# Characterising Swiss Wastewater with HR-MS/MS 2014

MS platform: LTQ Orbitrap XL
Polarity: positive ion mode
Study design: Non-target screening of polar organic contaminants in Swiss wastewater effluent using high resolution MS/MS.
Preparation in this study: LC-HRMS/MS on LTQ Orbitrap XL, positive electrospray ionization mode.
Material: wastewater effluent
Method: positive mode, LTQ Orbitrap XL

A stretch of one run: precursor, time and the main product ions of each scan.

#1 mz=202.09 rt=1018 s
strong (>30%): 145.837 169.996 184.962
medium (5-30%): 124.007 173.937 183.994
weak (<5%): 89.917 95.868 129.947 139.945 155.995 157.176

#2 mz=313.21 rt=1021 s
strong (>30%): 198.954 204.941 266.896 281.113 295.108
medium (5-30%): 95.072 106.984 125.014 148.813 173.025 182.791 184.993 201.116 215.128 225.083 231.137 235.205 241.026 243.203 249.073 253.060 255.265 265.068 269.064 277.225 283.203 289.085 296.363

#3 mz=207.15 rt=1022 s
strong (>30%): 88.949 132.905 145.027 150.962 174.908 188.979
medium (5-30%): 71.931 107.006 129.068 136.947 146.963 148.941 160.948 163.074 165.027 177.026 189.858
weak (<5%): 86.871 90.981 101.072 118.986 122.084 122.956 136.147 157.135 179.099 192.075 192.886

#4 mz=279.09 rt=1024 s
strong (>30%): 148.885 200.911 204.804 246.931
medium (5-30%): 232.920 261.122
weak (<5%): 174.840 180.942 186.031 195.036 203.940 207.184 210.937 218.988 223.063 237.137 243.039 251.246 261.849

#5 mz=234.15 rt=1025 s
strong (>30%): 216.962
medium (5-30%): 99.036 119.141 119.976 144.995 146.015 148.006 160.078 173.853 175.046 176.094 178.033 188.117 202.086 205.974 216.111
weak (<5%): 96.026 134.033 151.869 158.119 166.203 171.126 173.063 176.954 191.052 192.124 217.986

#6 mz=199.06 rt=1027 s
strong (>30%): 124.893 125.934 166.845 180.995
medium (5-30%): 84.975 107.083 109.001 110.991 134.985 139.147 142.035 142.892 152.967 157.110 163.131 168.992 171.009 182.039
weak (<5%): 68.973 74.074 81.042 95.030 97.031 121.038 129.120 137.973 139.862 153.828

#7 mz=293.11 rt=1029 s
strong (>30%): 90.947 159.973 200.973 215.069 233.123 261.044 275.150
medium (5-30%): 135.031 141.985 145.030 151.039 158.944 167.004 181.036 190.997 194.965 229.198 247.041 265.058 276.056 288.866
weak (<5%): 109.037 123.031 124.886 165.201 214.206 259.220 261.948

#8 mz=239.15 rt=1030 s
strong (>30%): 181.923 206.882 220.990
medium (5-30%): 77.915 91.035 97.051 110.925 122.974 133.044 154.097 169.007 171.031 174.826 177.126 179.057 180.065 180.977 182.965 192.986 195.052 196.951 209.085 210.963 222.178 222.850 223.993
weak (<5%): 71.982 147.101

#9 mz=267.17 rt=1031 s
strong (>30%): 210.826 235.058 249.074
medium (5-30%): 98.998 114.924 118.973 133.024 154.922 178.830 188.956 196.906 209.030 212.893 221.006 225.120 231.216 250.073
weak (<5%): 109.034 124.958 138.959 142.946 147.127 150.883 194.791 202.883 217.083 251.196 251.966

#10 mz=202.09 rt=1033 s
strong (>30%): 145.853 169.966 184.034
medium (5-30%): 123.864 138.063 141.932 160.106 173.795 184.987
weak (<5%): 111.953 123.000 156.114 159.083

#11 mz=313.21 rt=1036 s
strong (>30%): 266.961 280.984 295.020
medium (5-30%): 121.118 125.118 148.915 163.145 200.850 204.762 211.084 213.040 229.116 239.158 245.263 248.962 253.085 253.800 262.933 270.956 277.268 295.968 297.217 298.186
weak (<5%): 150.942 154.112 165.791 216.787 257.137

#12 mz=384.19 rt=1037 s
strong (>30%): 240.904
medium (5-30%): 148.975 177.016 223.112 272.008 328.070 352.229 355.245 355.803 366.860
weak (<5%): 115.111 132.958 176.210 185.054 194.876 227.046 240.006 250.208 255.024 282.042 300.172 302.196 323.970 339.782 351.286 362.802 365.882 367.378

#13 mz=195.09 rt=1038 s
strong (>30%): 132.920 137.852 177.045
medium (5-30%): 94.940 116.905 126.872 130.847 135.113 148.971 151.008 154.032 158.974 164.983 166.999 178.169
weak (<5%): 85.024 101.121 107.036 109.903 119.127 123.131 124.849 137.039 139.139 152.098 152.930 162.011

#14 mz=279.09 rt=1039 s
strong (>30%): 148.820 200.893 204.849 246.936
medium (5-30%): 204.175 232.997 261.067
weak (<5%): 144.976 152.979 218.998 220.148 223.070 235.225 249.950 250.862

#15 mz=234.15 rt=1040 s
strong (>30%): 216.922
medium (5-30%): 146.055 148.038 175.003 176.196 178.134 187.952 192.053 206.182 216.091
weak (<5%): 87.035 108.953 113.880 119.000 119.904 128.950 132.906 135.868 157.957 177.121 187.031 193.034 200.947 202.054

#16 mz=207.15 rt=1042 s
strong (>30%): 132.978 145.008 150.923 174.835 188.964
medium (5-30%): 72.065 128.955 137.032 161.041 162.009 163.002 164.990 189.976
weak (<5%): 72.929 86.973 106.994 108.860 113.959 118.912 120.971 134.917 145.954 147.017 148.110 148.836 173.860 178.894 192.028

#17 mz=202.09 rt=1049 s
strong (>30%): 145.857 169.928 185.059
medium (5-30%): 166.127
weak (<5%): 121.083 123.958 128.107 131.937 156.841 167.084 174.117 183.978

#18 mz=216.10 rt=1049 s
strong (>30%): 171.015 172.993 174.030 183.920 198.104 199.137
medium (5-30%): 103.989 133.005 145.089 151.950 156.841 158.899 159.906 169.976 187.882
weak (<5%): 72.051 103.039 109.944 116.953 123.083 140.917 179.833 181.212 185.880 187.115 189.039 201.000

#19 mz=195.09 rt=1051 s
strong (>30%): 137.916 149.001 176.878
medium (5-30%): 88.987 97.071 109.992 132.965 135.052 167.008
weak (<5%): 58.041 95.031 99.030 100.880 107.135 109.001 110.963 121.053 125.028 135.926 138.974 150.142 150.866 153.107 159.016 165.014 177.997 180.087 180.907

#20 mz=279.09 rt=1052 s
strong (>30%): 148.866 200.940 246.922
medium (5-30%): 223.010 233.023 261.132
weak (<5%): 203.059 210.892 215.000 218.918 220.768 235.035 243.178 248.078

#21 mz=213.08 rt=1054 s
strong (>30%): 71.886 77.895 82.867 141.039 167.015 180.969 185.015 194.958
medium (5-30%): 72.913 93.013 94.964 97.064 106.925 113.101 124.081 124.985 135.027 136.918 139.010 150.888 157.134 164.088 169.021 169.906 171.222 177.001 180.083 196.185

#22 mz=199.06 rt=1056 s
strong (>30%): 125.942 166.977 180.977
medium (5-30%): 71.973 84.895 108.948 111.106 112.904 124.978 134.901 139.062 141.971 154.906 163.039 168.994
weak (<5%): 74.050 80.880 86.934 96.933 124.002 126.924 128.042 143.025 149.051 166.129 171.024 182.034 182.889

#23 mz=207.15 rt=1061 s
strong (>30%): 88.972 132.957 144.888 150.936 174.876 189.025
medium (5-30%): 72.033 90.938 149.087 161.081 162.928 165.020 178.928
weak (<5%): 72.961 85.059 123.051 129.024 130.833 136.899 142.883 147.012 148.094 162.085 171.038 173.934 190.032 191.994 192.873

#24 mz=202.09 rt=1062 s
strong (>30%): 145.953 169.990 185.074
medium (5-30%): 102.043 124.002 142.006 156.989 166.013 184.078
weak (<5%): 88.043 97.957 110.961 115.083 131.124 137.030 147.969 157.963 160.124 167.917 173.955

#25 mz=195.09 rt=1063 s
strong (>30%): 137.888 177.039
medium (5-30%): 132.894 134.834 148.987 150.947 153.018 167.036
weak (<5%): 70.951 79.965 93.109 96.913 109.927 111.112 126.880 130.931 135.969 139.126 144.988 178.013

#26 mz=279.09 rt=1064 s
strong (>30%): 148.839 200.941 246.882
medium (5-30%): 222.986 232.934 261.138
weak (<5%): 173.178 194.931 218.957 220.910

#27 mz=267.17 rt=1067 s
strong (>30%): 210.977 221.053 234.974 249.022 250.105
medium (5-30%): 106.977 144.986 154.925 160.939 172.896 179.088 182.083 188.081 188.928 203.023 206.998 208.110 217.192 221.891 222.874 225.058 230.836 234.170 237.092 239.057 250.904 261.312
weak (<5%): 208.841

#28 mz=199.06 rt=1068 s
strong (>30%): 124.950 126.027 166.818 180.884
medium (5-30%): 71.877 84.898 98.919 111.058 135.029 139.042 142.881 170.971
weak (<5%): 74.028 108.949 112.949 114.992 127.833 131.167 140.841 141.965 145.016 149.069 151.876 152.836 156.840 163.073 168.965 182.017

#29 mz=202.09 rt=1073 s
strong (>30%): 145.867 169.892 184.944
medium (5-30%): 71.919 174.002 184.059
weak (<5%): 59.957 105.946 123.000 123.961 128.083 138.915 155.964 167.040 172.121

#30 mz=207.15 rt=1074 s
strong (>30%): 88.916 132.937 144.999 150.917 188.941
medium (5-30%): 71.947 129.127 160.943 164.967 174.857
weak (<5%): 73.004 90.913 98.885 100.953 113.946 117.077 118.948 123.006 131.050 131.989 135.027 136.955 143.036 146.856 163.036 176.121 178.978 192.249

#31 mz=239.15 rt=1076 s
strong (>30%): 182.128 195.102 207.002 220.911
medium (5-30%): 72.000 78.059 90.930 127.029 133.114 137.089 143.089 158.987 163.118 170.951 181.020 182.954 188.958 192.968 197.197 202.993 222.281
weak (<5%): 76.884 91.954 112.952 122.882 130.943 143.869 145.038

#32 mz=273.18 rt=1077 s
strong (>30%): 204.873 240.883 255.041
medium (5-30%): 90.951 189.123 199.058 215.072 226.962 245.037
weak (<5%): 106.958 135.117 142.869 147.164 158.882 172.871 175.108 176.782 200.134 203.118 209.038 212.961 216.873 224.881 229.219 230.160 230.965 255.715

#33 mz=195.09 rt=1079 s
strong (>30%): 137.879 162.822 177.033
medium (5-30%): 88.904 96.877 148.919
weak (<5%): 98.932 124.952 126.039 132.830 135.012 139.046 150.868 153.919 164.050

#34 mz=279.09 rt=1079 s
strong (>30%): 148.844 200.898 204.831 246.916
medium (5-30%): 204.113 211.054 222.973 232.974 261.142
weak (<5%): 130.835 133.062 173.088 219.050 221.038 249.096 250.892 261.899

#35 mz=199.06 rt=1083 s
strong (>30%): 125.932 154.920 166.820 180.989
medium (5-30%): 72.025 84.908 111.015 124.980 134.867 138.975 142.951 152.921 157.105 163.073 168.914 170.924
weak (<5%): 69.053 73.934 97.056 100.056 107.026 108.924 120.984 139.974 141.167 142.049 164.197 184.074

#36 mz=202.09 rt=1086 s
strong (>30%): 145.917
medium (5-30%): 124.013 131.979 169.962 173.917 184.051 185.019
weak (<5%): 81.917 96.981 102.016 133.111 137.051 138.057 139.112 142.000 143.028 144.952 167.003 172.861

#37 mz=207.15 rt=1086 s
strong (>30%): 88.926 133.048 150.967 174.790 189.009
medium (5-30%): 71.933 129.105 145.002 148.909 164.953 171.085 179.224
weak (<5%): 82.997 90.906 101.077 105.005 106.918 119.062 131.997 138.959 147.106 150.123 162.114 163.846 171.822 173.935 176.910 190.832

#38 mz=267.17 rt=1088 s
strong (>30%): 210.886 234.960 249.110
medium (5-30%): 118.927 146.878 149.118 162.150 181.945 183.066 189.074 192.998 203.173 208.087 209.149 221.029 224.965 245.123 249.921
weak (<5%): 124.875 138.992 161.108 178.899 187.120 189.920 197.025 206.071 207.009 225.999

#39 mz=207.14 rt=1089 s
strong (>30%): 132.979 150.956 174.785 189.013
medium (5-30%): 71.924 89.001 106.938 129.049 137.092 144.968 163.026 165.116 179.051
weak (<5%): 72.970 94.953 117.110 118.893 147.113 161.044 162.178 176.960

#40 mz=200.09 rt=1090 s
strong (>30%): 154.890 155.860 167.923 172.001 182.030 183.006
medium (5-30%): 112.086 125.039 126.042 126.905 139.965 140.878 142.048 142.835 143.957 164.809 173.089
weak (<5%): 72.050 73.043 91.121 101.945 109.856 119.000 128.007 130.113 139.126 167.000 170.043

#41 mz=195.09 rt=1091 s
strong (>30%): 137.908 148.887 176.991
medium (5-30%): 96.935 133.031 135.940 152.892 159.002 178.015
weak (<5%): 80.966 84.880 94.866 98.974 110.904 118.921 120.919 125.084 131.006 135.159 137.174 138.955 148.119 150.986 154.028 161.944 167.064

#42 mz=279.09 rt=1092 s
strong (>30%): 148.897 200.894 246.916
medium (5-30%): 222.919 233.032 261.024
weak (<5%): 150.878 172.931 185.879 211.005 218.864 221.012 243.079 261.947

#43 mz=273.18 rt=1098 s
strong (>30%): 204.798 255.049
medium (5-30%): 187.093 199.087 212.948 214.867 226.818 240.944 245.005 256.826
weak (<5%): 90.919 100.041 109.034 135.030 153.038 163.113 184.040 191.030 192.955 195.086 216.045 217.219 225.142 235.296 236.918 243.005 256.033 258.917

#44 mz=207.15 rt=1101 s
strong (>30%): 88.891 132.991 144.997 150.986 174.887
medium (5-30%): 71.976 100.956 119.023 128.841 131.008 148.869 161.075 164.902 178.847 189.087
weak (<5%): 73.071 90.959 101.959 124.960 137.004 147.073 162.117 190.006 191.842

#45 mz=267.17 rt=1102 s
strong (>30%): 210.996 235.070 249.094
medium (5-30%): 98.906 154.869 187.956 189.945 190.973 191.995 192.901 204.822 207.056 221.037 222.028 223.134 225.153 231.067 250.092
weak (<5%): 114.920 141.885 173.037 181.910 185.079 206.046 208.033 234.044 250.937 252.169

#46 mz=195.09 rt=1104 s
strong (>30%): 137.912 162.834
medium (5-30%): 89.006 132.991 135.002 149.023 176.997
weak (<5%): 71.006 82.951 97.037 107.090 116.974 120.924 130.885 133.883 137.004 139.147 151.068 153.060 164.922 166.840 178.043

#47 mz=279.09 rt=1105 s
strong (>30%): 148.842 200.923 204.818 246.993
medium (5-30%): 261.003
weak (<5%): 123.160 166.985 172.977 185.122 195.105 218.962 222.926 232.936 243.055 249.014

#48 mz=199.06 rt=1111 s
strong (>30%): 84.891 124.914 125.942 166.858 181.025
medium (5-30%): 71.933 74.029 96.911 99.991 108.860 111.055 134.975 141.884 143.043 153.000 163.077 168.950 170.927
weak (<5%): 69.083 95.110 107.005 112.917 127.047 138.030 141.071 155.873 157.109 167.955

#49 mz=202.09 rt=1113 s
strong (>30%): 145.942 169.847
medium (5-30%): 131.845 164.121 174.123 184.220 185.063
weak (<5%): 101.963 117.972 123.888 125.083 139.833 141.917 142.971 153.833 156.126 157.078 157.867 159.968 175.139

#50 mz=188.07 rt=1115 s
strong (>30%): 145.999 169.943
medium (5-30%): 83.073 132.104 141.954 155.838 159.919 171.027 172.959
weak (<5%): 111.115 129.917

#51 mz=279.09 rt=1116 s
strong (>30%): 148.834 200.954 204.817 246.905
medium (5-30%): 223.047 233.051 261.110
weak (<5%): 133.006 151.127 165.172 172.816 185.946 204.206 211.077 218.999 230.914 235.081 262.047
